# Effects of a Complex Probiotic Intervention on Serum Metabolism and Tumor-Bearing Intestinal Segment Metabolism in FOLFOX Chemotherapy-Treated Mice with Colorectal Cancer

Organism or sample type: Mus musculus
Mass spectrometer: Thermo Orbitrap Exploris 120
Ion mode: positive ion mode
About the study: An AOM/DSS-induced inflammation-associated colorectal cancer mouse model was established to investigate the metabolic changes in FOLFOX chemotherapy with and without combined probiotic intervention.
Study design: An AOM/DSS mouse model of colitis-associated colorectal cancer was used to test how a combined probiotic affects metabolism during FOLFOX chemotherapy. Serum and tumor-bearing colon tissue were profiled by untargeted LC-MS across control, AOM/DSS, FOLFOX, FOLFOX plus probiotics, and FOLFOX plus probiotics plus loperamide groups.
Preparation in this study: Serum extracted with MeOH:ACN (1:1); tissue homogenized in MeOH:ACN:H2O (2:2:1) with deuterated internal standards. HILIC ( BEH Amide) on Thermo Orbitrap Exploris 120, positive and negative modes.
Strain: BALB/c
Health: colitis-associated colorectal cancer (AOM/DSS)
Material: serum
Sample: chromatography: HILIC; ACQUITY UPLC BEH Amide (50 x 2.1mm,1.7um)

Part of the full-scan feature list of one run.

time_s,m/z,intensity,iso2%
13,527.258,1.9e5,-
15,110.060,1.3e6,-
15,445.121,2.8e6,-
15,685.205,2.7e6,-
15,248.070,2.1e6,-
15,758.222,1.9e6,-
15,151.087,1.6e6,-
16,914.780,3.0e6,-
16,990.788,3.0e6,-
16,888.764,2.9e6,-
16,1012.773,2.9e6,-
16,575.504,2.8e6,-
16,868.739,2.6e6,-
16,846.755,2.6e6,-
16,844.740,2.3e6,-
16,367.336,2.2e6,-
16,383.332,2.1e6,-
16,698.608,1.9e6,-
16,599.505,1.9e6,-
16,890.779,1.9e6,-
16,812.655,1.9e6,-
16,383.368,1.9e6,-
16,916.795,1.6e6,-
17,536.504,2.9e6,-
17,848.770,2.3e6,-
17,395.365,2.2e6,-
17,621.494,1.5e6,-
17,335.022,1.2e6,-
17,409.383,7.3e5,-
17,237.149,7.1e5,-
17,308.295,2.6e6,-
17,159.092,1.5e6,-
18,384.296,3.1e6,-
18,268.212,1.5e6,-
19,848.655,3.1e6,-
19,720.590,2.9e6,-
19,750.542,2.8e6,-
19,768.553,1.7e6,-
19,840.641,1.7e6,-
19,90.291,1.6e6,-
19,773.624,1.3e6,-
19,700.527,1.2e6,-
19,822.597,1.1e6,-
19,87.736,1.1e6,-
19,726.540,1.1e6,-
19,776.610,1.1e6,-
19,826.625,7.8e5,-
19,88.958,7.5e5,-
19,737.578,7.4e5,-
19,801.660,6.9e5,-
19,81.731,6.2e5,-
20,848.559,3.0e6,-
20,780.590,2.5e6,-
20,87.624,2.0e6,-
20,856.582,1.3e6,-
20,774.638,1.3e6,-
20,852.686,1.2e6,-
20,802.671,1.2e6,-
20,784.077,1.0e6,-
20,804.594,1.0e6,-
20,842.661,8.1e5,-
20,795.570,7.9e5,-
20,850.564,7.0e5,-
20,90.055,6.7e5,-
20,878.697,5.4e5,-
20,846.538,5.4e5,-
21,785.653,3.2e6,-
21,799.670,2.5e6,-
21,729.593,2.3e6,-
21,728.559,1.4e6,-
21,730.576,9.2e5,-
21,833.651,9.2e5,-
21,90.410,8.1e5,-
21,803.604,6.7e5,-
21,140.118,6.0e5,-
21,717.592,5.9e5,-
21,317.194,5.2e5,-
21,90.186,4.2e5,-
21,90.521,4.2e5,-
21,727.576,3.4e5,-
21,701.560,2.9e6,-
21,259.152,1.5e6,-
21,689.559,1.2e6,-
21,78.175,1.1e6,-
21,78.287,4.1e5,-
21,186.149,3.8e5,-
21,836.666,3.6e5,-
22,295.212,1.9e6,-
22,725.561,8.1e5,-
22,109.101,3.9e5,-
22,776.232,3.7e5,-
22,446.399,3.5e5,-
22,685.204,3.4e5,-
22,554.176,3.2e5,-
22,199.169,2.8e5,-
23,172.133,2.3e6,-
23,193.143,7.0e5,-
23,181.026,4.1e5,-
23,117.091,3.3e5,-
23,581.240,2.7e5,-
23,184.060,2.4e6,-
23,316.145,1.8e6,-
23,298.222,1.7e6,-
23,137.071,1.1e6,-
23,99.092,1.0e6,-
23,405.156,9.8e5,-
23,356.265,9.3e5,-
23,144.081,9.1e5,-
23,381.312,8.8e5,-
23,339.238,7.4e5,-
23,314.129,7.2e5,-
23,303.178,6.9e5,-
23,313.145,6.1e5,-
23,610.184,4.4e5,-
23,349.201,4.3e5,-
23,132.102,4.3e5,-
23,217.180,4.2e5,-
23,149.023,4.0e5,-
23,99.055,3.8e5,-
23,84.081,3.5e5,-
23,526.431,3.3e5,-
23,658.510,3.3e5,-
23,584.473,3.3e5,-
23,106.065,3.2e5,-
23,540.447,3.2e5,-
23,628.500,3.1e5,-
23,104.071,2.6e5,-
23,219.174,2.0e5,-
24,345.243,2.7e6,-
24,117.102,2.4e6,-
24,245.136,2.3e6,-
24,321.243,2.0e6,-
24,157.076,1.8e6,-
24,146.060,1.8e6,-
24,179.128,1.6e6,-
24,219.076,1.5e6,-
24,342.249,1.5e6,-
24,347.258,1.4e6,-
24,159.092,1.2e6,-
24,103.075,9.2e5,-
24,187.087,7.1e5,-
24,261.110,7.0e5,-
24,168.069,6.7e5,-
24,148.039,6.3e5,-
24,327.161,5.8e5,-
24,147.102,5.5e5,-
24,132.044,5.0e5,-
24,336.134,4.6e5,-
24,147.055,4.1e5,-
24,296.258,3.5e5,-
24,156.068,3.4e5,-
24,482.405,3.0e5,-
24,496.421,2.2e5,-
24,199.180,2.0e5,-
25,317.211,2.9e6,-
25,740.523,2.9e6,-
25,315.161,2.8e6,-
25,284.207,2.4e6,-
25,172.063,2.3e6,-
25,283.206,2.3e6,-
25,165.091,2.0e6,-
25,172.087,1.9e6,-
25,220.108,1.8e6,-
25,88.076,1.8e6,-
25,768.553,1.5e6,-
25,110.060,1.3e6,-
25,742.536,1.2e6,-
25,114.091,9.6e5,-
25,298.134,6.5e5,-
25,212.165,5.2e5,-
25,149.071,4.5e5,-
25,614.484,3.8e5,-
25,308.222,3.2e5,-
25,231.120,2.5e6,-
25,295.227,2.5e6,-
25,277.216,2.2e6,-
25,359.151,1.9e6,-
25,328.234,1.7e6,-
25,627.535,1.4e6,-
25,165.112,1.3e6,-
25,174.149,1.2e6,-
25,174.055,9.2e5,-
25,293.211,8.7e5,-
25,185.071,8.0e5,-
25,885.549,6.6e5,-
25,176.071,3.2e5,-
25,292.227,3.1e5,-
25,332.140,3.1e5,-
26,325.145,2.6e6,-
26,253.165,2.3e6,-
26,359.220,2.3e6,-
26,100.076,1.5e6,-
26,326.149,1.0e6,-
26,351.217,8.5e5,-
26,233.092,8.3e5,-
26,270.191,7.9e5,-
26,329.140,6.6e5,-
26,357.204,3.9e5,-
26,333.206,3.6e5,-
26,380.280,3.4e5,-
27,281.175,1.8e6,-
27,382.295,1.2e6,-
27,207.076,8.7e5,-
27,769.556,7.8e5,-
27,145.076,7.6e5,-
27,97.076,3.2e5,-
27,144.982,2.7e5,-
27,744.554,2.6e6,-
27,90.067,1.6e6,-
27,729.594,1.5e6,-
27,233.079,1.4e6,-
27,212.149,1.3e6,-
27,170.071,1.1e6,-
27,133.086,8.6e5,-
27,757.626,7.8e5,-
28,731.608,3.3e6,14
28,239.149,2.7e6,-
28,809.651,1.9e6,-
28,89.060,1.7e6,-
28,689.559,1.5e6,-
28,173.078,1.0e6,-
28,193.122,8.1e5,-
28,168.123,7.7e5,-
28,256.175,7.5e5,-
28,386.200,7.0e5,-
28,725.562,5.0e5,-
28,717.593,4.7e5,-
28,118.086,4.3e5,-
28,90.186,3.8e5,-
28,675.544,3.1e5,-
29,701.560,2.7e6,-
29,337.235,1.6e6,-
29,730.578,1.4e6,-
29,279.232,1.2e6,-
29,306.264,8.8e5,-
29,331.155,6.6e5,-
29,297.242,5.5e5,-
29,78.287,4.3e5,-
29,391.188,4.3e5,-
29,836.666,3.4e5,-
29,821.587,3.1e5,-
29,396.274,2.1e5,-
29,90.297,1.8e5,-
29,785.654,2.6e6,-
29,283.175,2.1e6,-
29,86.953,1.7e6,-
29,398.290,1.7e6,-
29,298.274,1.6e6,-
29,280.263,1.5e6,-
29,409.331,1.4e6,-
29,335.222,1.1e6,-
29,78.175,1.1e6,-
29,370.259,9.4e5,-
29,786.697,9.2e5,-
29,375.214,7.8e5,-
29,245.059,6.9e5,-
29,90.521,3.7e5,-
30,799.670,2.3e6,-
30,327.201,1.9e6,-
30,140.118,3.8e5,-
30,758.454,3.3e5,-
30,102.091,2.5e5,-
30,104.071,2.3e5,-
30,147.055,2.2e5,-
31,718.581,3.2e6,27
31,792.553,1.3e6,-
31,188.967,1.1e6,-
31,108.056,1.0e6,-
31,86.096,7.5e5,-
31,130.086,6.0e5,-
31,140.002,5.9e5,-
31,577.482,4.6e5,-
31,125.071,4.1e5,-
31,181.028,4.0e5,-
31,547.219,3.9e5,-
31,575.467,2.7e5,-
31,344.189,2.0e6,-
31,111.055,1.6e6,-
31,251.128,9.0e5,-
31,371.227,7.1e5,-
31,177.066,5.8e5,-
31,561.488,4.4e5,-
31,759.482,3.8e5,-
31,135.044,3.3e5,-
31,393.209,2.9e5,-
32,880.717,2.2e6,-
32,94.071,1.6e6,-
32,86.060,1.5e6,-
32,205.097,1.5e6,-
32,116.070,5.3e5,-
32,85.843,2.1e5,-
33,767.614,3.1e6,-
33,90.957,2.9e6,-
33,94.295,2.4e6,-
33,87.842,2.1e6,-
33,840.588,1.2e6,-
33,842.605,1.0e6,-
33,781.631,9.4e5,-
33,88.290,3.1e6,-
33,92.957,2.5e6,-
33,85.287,2.3e6,-
33,870.691,2.0e6,-
33,520.332,1.6e6,-
33,91.625,1.5e6,-
33,88.514,1.5e6,-
33,88.066,1.5e6,-
34,764.559,3.1e6,-
34,842.663,2.2e6,-
34,828.687,1.9e6,-
34,762.542,1.6e6,-
34,86.285,1.2e6,-
34,202.653,1.1e6,-
35,90.403,2.5e6,-
35,88.510,2.4e6,-
35,802.668,2.1e6,-
35,85.399,2.0e6,-
35,738.546,1.8e6,-
35,801.656,1.7e6,-
35,195.645,1.2e6,-
35,302.305,1.1e6,-
35,89.617,3.0e6,-
35,774.637,2.7e6,-
35,86.950,2.6e6,-
35,87.736,2.5e6,-
35,740.559,2.1e6,-
35,88.958,1.8e6,-
36,196.652,1.3e6,-
36,777.605,9.0e5,-
36,196.903,6.9e5,-
37,84.733,2.4e6,-
37,784.077,2.3e6,-
37,87.398,2.0e6,-
37,85.955,1.8e6,-
37,828.614,1.2e6,-
37,564.360,9.1e5,-
37,760.699,2.4e6,-
37,189.645,2.4e6,-
37,86.728,2.3e6,-
37,189.767,1.7e6,-
37,84.062,1.3e6,-
37,88.503,1.2e6,-
37,86.840,1.1e6,-
37,189.894,1.0e6,-
37,190.018,9.2e5,-
37,189.639,9.0e5,-
37,82.957,7.8e5,-
38,776.617,2.6e6,-
38,702.539,2.5e6,-
38,727.548,1.9e6,-
38,716.557,1.5e6,-
38,771.065,1.5e6,-
38,766.535,1.1e6,-
38,765.615,1.1e6,-
38,82.729,9.9e5,-
38,81.395,9.5e5,-
38,81.842,9.3e5,-
39,800.575,9.5e5,-
40,716.523,2.9e6,-
40,718.539,2.5e6,-
40,266.186,1.9e6,-
40,111.055,1.7e6,-
40,732.590,1.7e6,-
40,826.598,1.6e6,-
40,428.778,1.2e6,-
40,398.762,1.1e6,-
40,168.065,7.4e5,-
40,88.503,5.0e5,-
40,450.805,4.4e5,-
40,792.065,4.2e5,-
40,150.055,4.1e5,-
40,824.654,4.0e5,-
40,100.029,3.4e5,-
40,442.794,3.2e5,-
41,150.058,9.3e5,-
41,388.254,6.6e5,-
41,817.651,5.1e5,-
41,701.564,4.0e5,-
41,78.175,2.4e5,-
41,92.734,2.3e5,-
41,86.096,1.5e6,-
41,836.548,1.4e6,-
41,274.274,1.3e6,-
41,823.603,8.6e5,-
41,866.624,8.6e5,-
41,822.545,6.3e5,-
41,258.279,5.9e5,-
41,838.558,5.9e5,-
41,705.588,5.8e5,-
41,800.656,5.2e5,-
41,242.284,5.2e5,-
41,342.337,4.7e5,-
41,805.551,4.0e5,-
41,785.082,3.9e5,-
41,801.547,3.3e5,-
41,627.535,2.7e5,-
41,477.310,1.8e5,-
42,279.083,1.0e6,-
42,90.091,6.6e5,-
42,848.559,5.7e5,-
42,116.071,5.4e5,-
